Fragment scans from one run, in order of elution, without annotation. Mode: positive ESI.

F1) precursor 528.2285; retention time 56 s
major (15-100%) | 246.134, 228.125, 218.141, 200.128
minor (0-15%) | 510.211, 464.207, 378.179, 332.176, 301.155, 264.149, 247.139, 229.127, 210.114, 201.131, 190.067, 187.104, 184.135, 182.118, 164.106, 152.055, 144.102, 131.058, 127.087, 115.038, 112.051, 97.028, 87.032, 86.100

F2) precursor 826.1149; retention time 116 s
major (15-100%) | 623.026, 622.028, 188.070
minor (0-15%) | 809.406, 763.322, 678.567, 652.389, 621.598, 572.526, 540.016, 530.152, 524.974, 522.217, 515.167, 492.427, 442.524, 441.120, 410.896, 385.029, 282.126, 280.121, 206.098, 205.098, 189.071, 146.058, 118.056, 117.989, 85.027

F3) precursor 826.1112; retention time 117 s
major (15-100%) | 622.026, 188.071
minor (0-15%) | 782.736, 626.348, 624.036, 623.030, 610.931, 607.686, 577.918, 549.716, 540.007, 517.448, 500.051, 466.682, 434.057, 410.997, 400.954, 367.140, 352.111, 278.112, 275.140, 252.121, 228.083, 205.099, 189.072, 127.059, 118.063, 115.037

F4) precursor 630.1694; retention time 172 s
major (15-100%) | 483.112, 476.117, 334.080, 331.102, 325.071, 304.090, 303.087, 129.052
minor (0-15%) | 535.275, 516.330, 503.097, 477.115, 465.137, 419.077, 358.206, 341.029, 337.055, 332.105, 331.057, 328.053, 299.175, 262.057, 195.030, 178.061, 171.083, 153.018, 148.063, 120.079

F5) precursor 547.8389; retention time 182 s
major (15-100%) | 440.404, 431.927, 422.847, 407.704, 376.714, 376.214, 362.719, 327.693, 245.123, 211.146, 183.148, 105.057, 86.097
minor (0-15%) | 452.691, 441.223, 440.994, 408.234, 338.175, 314.936, 313.694, 308.203, 289.147, 268.172, 259.089, 239.117, 217.134, 205.095, 188.074

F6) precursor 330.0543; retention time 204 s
major (15-100%) | 316.932, 311.086, 288.104, 284.126, 283.967, 276.999, 270.051, 262.045, 256.862, 242.938, 241.051, 240.008, 234.036, 230.080, 229.090, 216.092, 209.068, 206.933, 197.011, 195.015, 183.035, 180.963, 156.077, 156.013, 152.895, 132.102, 130.064, 112.010

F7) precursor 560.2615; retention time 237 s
major (15-100%) | 560.261
minor (0-15%) | 558.248, 557.274, 557.237, 554.261, 544.258, 542.725, 524.269, 524.232, 521.231, 519.306, 476.195, 463.520, 455.042, 448.038, 443.541, 422.263, 378.860, 370.257, 337.250, 284.953, 248.080, 245.909, 243.999, 226.120, 201.117, 132.102, 130.119

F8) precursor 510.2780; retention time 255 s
major (15-100%) | 510.282
minor (0-15%) | 508.339, 505.268, 492.261, 474.267, 473.253, 457.283, 456.297, 456.250, 454.519, 454.344, 451.781, 437.966, 416.844, 414.505, 397.026, 388.792, 317.234, 276.088, 266.883, 262.889, 233.155, 231.142, 227.018, 195.084, 194.933, 161.106, 107.083

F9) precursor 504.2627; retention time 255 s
major (15-100%) | 504.258
minor (0-15%) | 502.253, 500.965, 486.255, 465.246, 458.262, 450.098, 443.270, 423.509, 398.254, 369.245, 369.081, 346.046, 326.903, 312.945, 312.068, 309.090, 305.230, 300.142, 291.997, 281.152, 248.167, 223.916, 217.116, 215.061, 204.930, 174.127, 136.071

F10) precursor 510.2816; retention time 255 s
major (15-100%) | 510.282
minor (0-15%) | 504.274, 493.228, 475.260, 474.273, 474.189, 463.211, 456.246, 451.249, 430.270, 411.072, 404.918, 398.961, 388.027, 380.148, 365.789, 363.916, 323.065, 304.917, 276.962, 193.041, 188.917, 183.131, 136.928

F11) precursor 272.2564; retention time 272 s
major (15-100%) | 256.265, 254.249, 230.243, 193.040, 100.076, 88.074
minor (0-15%) | 255.245, 244.904, 243.079, 232.940, 228.233, 213.943, 196.217, 192.905, 184.968, 180.884, 169.005, 164.984, 164.915, 152.967, 148.073, 140.913, 136.080, 132.927, 102.091, 93.069, 86.059, 84.961

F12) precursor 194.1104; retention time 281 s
major (15-100%) | 135.043, 107.047
minor (0-15%) | 187.036, 173.887, 168.021, 154.936, 153.018, 150.065, 143.925, 136.929, 136.045, 108.051, 97.991, 84.956, 79.054

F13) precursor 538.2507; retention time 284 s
major (15-100%) | 538.250, 520.241
minor (0-15%) | 521.249, 518.126, 512.067, 504.258, 502.237, 486.250, 480.826, 447.793, 444.992, 388.001, 360.891, 356.875, 334.924, 326.858, 302.122, 295.062, 292.887, 284.857, 280.876, 266.892, 194.945, 181.085, 140.971, 134.045, 132.969, 114.059

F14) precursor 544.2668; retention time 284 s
major (15-100%) | 544.272
minor (0-15%) | 541.253, 511.265, 504.291, 428.226, 404.294, 400.948, 386.859, 345.059, 319.191, 311.089, 294.865, 236.930, 212.947, 203.007, 194.936, 187.924, 140.068, 136.923, 128.954, 86.095

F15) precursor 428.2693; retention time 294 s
major (15-100%) | 356.268, 355.263
minor (0-15%) | 411.221, 373.272, 357.273, 337.255, 319.245, 273.186, 245.153, 213.164, 159.117, 145.101

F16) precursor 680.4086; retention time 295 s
major (15-100%) | 465.253, 373.271, 356.265, 355.264
minor (0-15%) | 651.380, 632.921, 632.394, 545.213, 484.270, 483.258, 466.253, 456.758, 448.235, 447.248, 437.271, 431.286, 429.392, 429.281, 428.274, 419.757, 410.257, 402.248, 401.251, 374.273, 357.272, 338.256, 313.214, 102.056

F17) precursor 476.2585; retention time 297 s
major (15-100%) | 466.258, 465.257, 447.238, 432.279, 355.263
minor (0-15%) | 467.285, 467.245, 456.244, 449.278, 449.238, 448.242, 433.282, 429.271, 429.224, 420.260, 411.224, 410.296, 401.705, 373.280, 356.269, 321.157, 270.146, 247.170, 216.188, 213.158, 207.142, 167.025, 158.962

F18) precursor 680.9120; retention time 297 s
major (15-100%) | 447.244, 374.278, 373.274, 355.261
minor (0-15%) | 660.395, 651.410, 632.410, 605.390, 561.823, 545.213, 524.197, 483.264, 465.248, 457.252, 457.197, 456.244, 439.241, 438.260, 437.778, 432.301, 428.814, 419.253, 401.245, 394.195, 356.752, 356.260, 330.064, 104.051

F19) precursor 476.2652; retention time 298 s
major (15-100%) | 466.257, 465.253, 456.252, 448.237, 447.244, 432.287, 356.268, 355.263
minor (0-15%) | 467.257, 450.240, 444.832, 434.287, 429.237, 424.103, 420.208, 410.260, 393.204, 386.152, 319.239, 296.263, 289.002, 271.178, 254.757, 227.138, 161.135, 137.129, 105.064, 98.978

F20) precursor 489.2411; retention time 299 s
major (15-100%) | 465.253, 448.242, 447.239, 431.273
minor (0-15%) | 483.258, 469.249, 466.254, 457.774, 453.380, 451.259, 449.272, 447.024, 434.246, 433.244, 432.224, 431.489, 429.231, 417.183, 411.713, 411.222, 393.211, 323.068, 318.870, 264.097, 242.985, 202.104, 171.120, 80.948

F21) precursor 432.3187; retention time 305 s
major (15-100%) | 430.119, 365.110, 348.931, 339.274, 330.893, 321.272, 321.243, 302.888, 298.861, 280.903, 274.102, 266.174, 264.927, 263.067, 243.216, 222.903, 215.182, 199.140, 196.945, 186.910, 150.026, 148.120, 133.103, 127.828, 81.067, 76.038

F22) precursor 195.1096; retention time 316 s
major (15-100%) | 135.044, 108.054, 107.049
minor (0-15%) | 193.037, 187.038, 154.071, 147.054, 138.058, 136.050, 136.007, 108.039, 101.940, 95.084, 79.055

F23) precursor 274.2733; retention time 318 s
major (15-100%) | 274.275, 256.266
minor (0-15%) | 259.113, 248.030, 241.992, 237.105, 232.137, 228.909, 225.872, 186.981, 155.062, 150.977, 146.958, 134.924, 84.960

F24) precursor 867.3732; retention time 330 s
major (15-100%) | 454.174, 453.166
minor (0-15%) | 792.054, 750.367, 732.996, 732.296, 713.376, 709.409, 669.730, 576.809, 528.800, 527.035, 471.234, 469.250, 455.163, 438.194, 418.230, 410.871, 406.783, 338.173, 300.203, 227.187, 204.133, 200.136, 172.060, 136.076, 120.080, 80.947

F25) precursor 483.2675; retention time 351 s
major (15-100%) | 438.266, 437.263
minor (0-15%) | 480.210, 456.295, 455.265, 453.233, 440.276, 439.271, 437.216, 407.173, 405.142, 381.099, 376.772, 373.370, 361.776, 357.283, 343.119, 341.248, 333.656, 314.910, 294.987, 213.874, 210.907, 208.959, 172.938, 105.074

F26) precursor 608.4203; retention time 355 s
major (15-100%) | 449.259, 358.283, 357.280
minor (0-15%) | 608.417, 468.267, 467.269, 450.259, 432.249, 431.249, 421.280, 413.273, 412.279, 403.267, 394.262, 359.286, 339.267, 275.195, 261.184, 247.172, 243.214, 221.150, 215.179, 195.137, 175.150, 163.148, 135.118

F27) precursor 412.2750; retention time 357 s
major (15-100%) | 358.284, 357.278
minor (0-15%) | 396.230, 395.225, 339.267, 321.263, 301.217, 276.203, 275.197, 249.177, 247.169, 235.167, 229.185, 229.156, 222.149, 221.158, 215.179, 201.164, 189.165, 187.151, 181.122, 177.166, 175.150, 161.133, 149.133, 147.119, 135.118, 99.047

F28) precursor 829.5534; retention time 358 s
major (15-100%) | 438.267, 438.198, 437.263, 437.192
minor (0-15%) | 827.560, 825.513, 811.543, 776.517, 759.529, 758.548, 757.525, 626.372, 455.272, 442.216, 441.271, 439.276, 439.227, 433.289, 417.282, 416.283, 415.283, 357.272, 275.085, 184.071

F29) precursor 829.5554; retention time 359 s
major (15-100%) | 438.270, 437.263, 437.193
minor (0-15%) | 829.551, 757.515, 635.389, 531.498, 439.213, 438.198, 433.283, 416.287, 415.282, 185.073, 184.073

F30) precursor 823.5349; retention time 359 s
major (15-100%) | 823.541, 628.403, 627.894, 627.385, 610.387, 609.376, 468.265, 467.280, 450.263, 449.256, 437.260, 432.254, 431.248, 415.281
minor (0-15%) | 667.872, 627.436, 623.232, 618.380, 610.879, 610.060, 609.904, 587.089, 557.323, 469.271, 469.230, 437.195, 184.921, 159.010

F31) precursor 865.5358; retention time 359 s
major (15-100%) | 475.231, 474.244, 473.240, 437.263
minor (0-15%) | 846.498, 825.506, 824.683, 824.567, 739.435, 631.858, 532.179, 476.251, 476.223, 462.231, 461.285, 451.259, 339.135, 292.136, 241.134, 229.155, 226.951, 217.134, 200.156, 199.072, 189.092, 86.095, 82.942, 80.946

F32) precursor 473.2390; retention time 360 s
major (15-100%) | 449.256, 438.272, 437.269, 431.243, 415.278, 413.237, 80.948
minor (0-15%) | 471.298, 469.263, 454.283, 433.284, 433.242, 432.249, 422.229, 421.167, 417.305, 416.285, 399.902, 396.221, 395.243, 368.199, 338.161, 207.143, 140.065, 123.043, 95.090, 86.095, 83.060

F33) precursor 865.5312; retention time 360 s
major (15-100%) | 475.239, 474.240, 473.241, 437.267
minor (0-15%) | 853.952, 848.447, 826.490, 775.418, 671.209, 663.591, 631.851, 580.335, 552.121, 479.228, 477.230, 476.240, 438.266, 416.273, 383.170, 375.279, 344.064, 273.117, 259.147, 244.104, 233.140, 186.086, 135.015, 107.088

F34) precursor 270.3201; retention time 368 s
major (15-100%) | 254.250, 241.131, 231.125, 211.039, 186.221, 167.995, 116.996, 114.918

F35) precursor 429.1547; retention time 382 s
major (15-100%) | 311.295, 158.966
minor (0-15%) | 411.249, 312.296, 278.997, 257.125, 243.171, 241.056, 239.083, 227.973, 226.958, 226.875, 225.058, 222.934, 184.890, 184.073, 180.070, 160.073, 124.121, 109.100, 109.062, 107.086, 90.977, 84.077

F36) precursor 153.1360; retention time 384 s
major (15-100%) | 125.105, 123.092, 112.097, 111.093, 109.077, 108.095, 98.086, 96.083, 80.051

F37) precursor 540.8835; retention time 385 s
major (15-100%) | 265.273, 264.268, 200.955
minor (0-15%) | 504.855, 481.269, 470.981, 450.227, 384.250, 372.104, 355.147, 336.920, 292.868, 286.875, 267.300, 266.277, 254.268, 243.064, 224.880, 184.884, 177.087, 167.121, 147.052, 128.953

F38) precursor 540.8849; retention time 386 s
major (15-100%) | 265.268, 264.270, 200.954
minor (0-15%) | 520.497, 471.292, 419.383, 377.246, 336.935, 307.860, 288.852, 283.276, 282.280, 266.278, 254.034, 252.876, 252.271, 226.949, 216.143, 202.020, 184.886, 148.987, 128.949, 102.089, 91.053

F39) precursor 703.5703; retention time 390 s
major (15-100%) | 184.074, 158.966
minor (0-15%) | 682.828, 677.083, 606.548, 605.547, 574.850, 567.424, 526.195, 462.365, 455.944, 365.129, 362.919, 337.286, 305.238, 295.860, 281.049, 252.890, 232.915, 227.959, 227.288, 226.949, 186.080, 185.083, 174.955, 151.147, 106.952, 104.110

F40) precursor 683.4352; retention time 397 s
major (15-100%) | 683.437
minor (0-15%) | 681.329, 569.924, 559.136, 546.076, 534.153, 503.849, 488.213, 483.103, 471.766, 429.070, 422.967, 421.210, 377.263, 344.201, 342.997, 315.190, 304.975, 276.157, 267.115, 240.967, 234.978, 218.079, 210.052, 208.173, 83.062

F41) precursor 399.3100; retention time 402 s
major (15-100%) | 399.310, 184.073
minor (0-15%) | 383.279, 357.269, 311.292, 275.216, 264.269, 254.145, 187.151, 170.987, 137.974, 123.039, 93.073

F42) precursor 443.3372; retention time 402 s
major (15-100%) | 443.339
minor (0-15%) | 417.263, 380.346, 309.201, 305.095, 277.174, 244.856, 184.888, 184.206, 176.996, 133.100, 128.955, 106.949

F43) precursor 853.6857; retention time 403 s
major (15-100%) | 853.684, 796.620, 795.605, 794.603, 672.623, 671.619, 670.612, 378.908, 336.935, 310.929, 242.947, 226.950, 86.097
minor (0-15%) | 750.844, 558.773, 542.495, 458.858, 446.910, 384.381, 320.863, 307.984, 303.046, 223.093, 200.965, 186.071, 164.991, 125.000, 107.087

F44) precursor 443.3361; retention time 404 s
major (15-100%) | 443.336, 193.125
minor (0-15%) | 340.215, 285.259, 260.855, 225.047, 157.086, 128.952

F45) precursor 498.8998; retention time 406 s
major (15-100%) | 496.836, 496.328, 226.954, 184.887, 158.965, 90.976
minor (0-15%) | 497.339, 497.166, 497.038, 495.573, 441.289, 437.207, 423.891, 366.218, 360.908, 357.158, 335.173, 311.302, 311.186, 292.932, 263.058, 243.997, 242.256, 230.979, 227.951, 212.236, 162.998

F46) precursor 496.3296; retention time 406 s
major (15-100%) | 496.330, 226.950, 158.962, 90.976
minor (0-15%) | 494.487, 481.368, 454.255, 377.237, 363.930, 361.236, 313.157, 307.155, 295.153, 291.904, 282.824, 220.102, 184.889, 160.015, 130.960, 83.060

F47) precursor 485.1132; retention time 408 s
major (15-100%) | 485.117, 482.473, 467.271, 438.284, 437.269, 399.207, 383.163, 316.841, 311.286, 305.203, 283.264, 283.009, 277.138, 255.225, 223.207, 218.160, 171.011, 169.086, 113.099, 90.974

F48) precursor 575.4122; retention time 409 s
major (15-100%) | 575.411, 184.891, 90.975
minor (0-15%) | 573.495, 572.057, 467.332, 414.384, 378.190, 376.929, 372.997, 371.213, 367.224, 347.252, 331.151, 310.140, 306.867, 293.030, 283.877, 252.875, 242.086, 221.116, 201.961, 200.950, 197.059, 163.903, 158.961, 107.967, 104.993

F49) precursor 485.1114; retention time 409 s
major (15-100%) | 485.105, 437.265, 90.977
minor (0-15%) | 483.310, 470.341, 443.224, 441.221, 429.328, 419.258, 361.140, 357.148, 345.165, 343.222, 333.199, 311.260, 305.150, 291.148, 283.242, 255.231, 248.108, 228.242, 226.949, 210.050, 208.989, 170.061, 159.965, 148.078, 80.949

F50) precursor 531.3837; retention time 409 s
major (15-100%) | 531.382, 283.259, 158.967
minor (0-15%) | 529.281, 529.216, 528.487, 528.425, 526.240, 491.274, 473.357, 443.272, 415.204, 407.242, 406.021, 358.209, 327.126, 264.265, 260.122, 226.951, 200.947, 195.099, 155.047, 151.151, 90.976, 90.958

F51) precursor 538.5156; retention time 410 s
major (15-100%) | 282.282, 265.273, 264.269, 200.953
minor (0-15%) | 536.585, 535.379, 358.842, 336.924, 319.193, 311.296, 286.836, 284.288, 283.284, 274.277, 266.275, 262.235, 256.262, 253.268, 252.268, 226.959, 205.094, 153.932, 135.115, 128.951, 124.087, 111.118, 109.101, 95.086

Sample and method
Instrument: maXis
Sample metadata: medium: fecal culture medium with bile salts; extract: methanol; time: 72 h anaerobic incubation; run type: medium control; method: polar C18 reverse phase, positive ESI, maXis Q-ToF; strain: Bifidobacterium adolescentis L2_32
Data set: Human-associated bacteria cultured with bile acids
